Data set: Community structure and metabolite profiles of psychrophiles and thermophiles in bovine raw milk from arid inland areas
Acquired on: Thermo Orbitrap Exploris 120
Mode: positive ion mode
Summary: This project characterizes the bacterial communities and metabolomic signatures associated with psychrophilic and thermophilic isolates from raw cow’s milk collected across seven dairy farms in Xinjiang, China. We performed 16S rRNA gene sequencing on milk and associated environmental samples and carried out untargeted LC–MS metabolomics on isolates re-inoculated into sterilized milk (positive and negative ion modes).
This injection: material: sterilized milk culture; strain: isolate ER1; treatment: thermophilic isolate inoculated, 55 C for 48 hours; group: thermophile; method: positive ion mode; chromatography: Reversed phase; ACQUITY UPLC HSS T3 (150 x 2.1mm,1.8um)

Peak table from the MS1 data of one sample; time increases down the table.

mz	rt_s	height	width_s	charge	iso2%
352.3211	358	8.5e4	6	-	-
683.2770	358	6.3e4	3	-	-
454.1711	358	5.0e4	2	-	-
599.5041	358	4.4e4	4	-	-
185.9970	358	4.0e4	3	-	-
124.0393	358	3.5e4	3	-	-
281.1383	359	1.0e5	3	-	-
284.3312	359	7.3e4	2	-	-
462.2757	359	7.0e4	1	-	-
342.3732	359	6.6e4	10	-	-
407.2332	359	6.4e4	15	-	-
397.2009	359	6.1e4	3	-	-
289.2933	359	5.9e4	5	-	-
154.9669	359	5.1e4	4	-	-
392.3141	359	4.1e4	5	-	-
354.2621	359	3.9e4	2	-	-
186.1853	359	1.8e5	3	-	-
448.8364	359	1.4e5	4	2	-
408.3531	359	8.0e4	15	-	-
105.0334	359	4.7e4	2	-	-
281.2476	359	4.1e4	5	-	-
388.3423	359	1.9e5	3	1	-
510.3080	359	8.7e4	2	-	-
410.3247	359	7.7e4	3	-	-
411.3275	359	4.4e4	2	-	-
537.2444	359	4.4e4	2	-	-
584.4726	359	4.3e4	3	-	-
174.9570	359	3.8e4	3	-	-
808.5826	359	3.5e4	2	-	-
628.4996	359	3.4e4	3	-	-
398.3265	359	1.9e5	4	2	-
234.1620	359	1.6e5	2	-	-
257.1150	359	1.4e5	4	-	-
290.2844	359	1.0e5	3	-	-
334.3108	359	8.1e4	5	-	-
236.1591	359	6.6e4	2	-	-
795.6455	359	5.6e4	3	-	-
144.0655	359	5.5e4	10	-	-
310.3107	359	5.5e4	3	-	-
315.1954	359	5.2e4	5	-	-
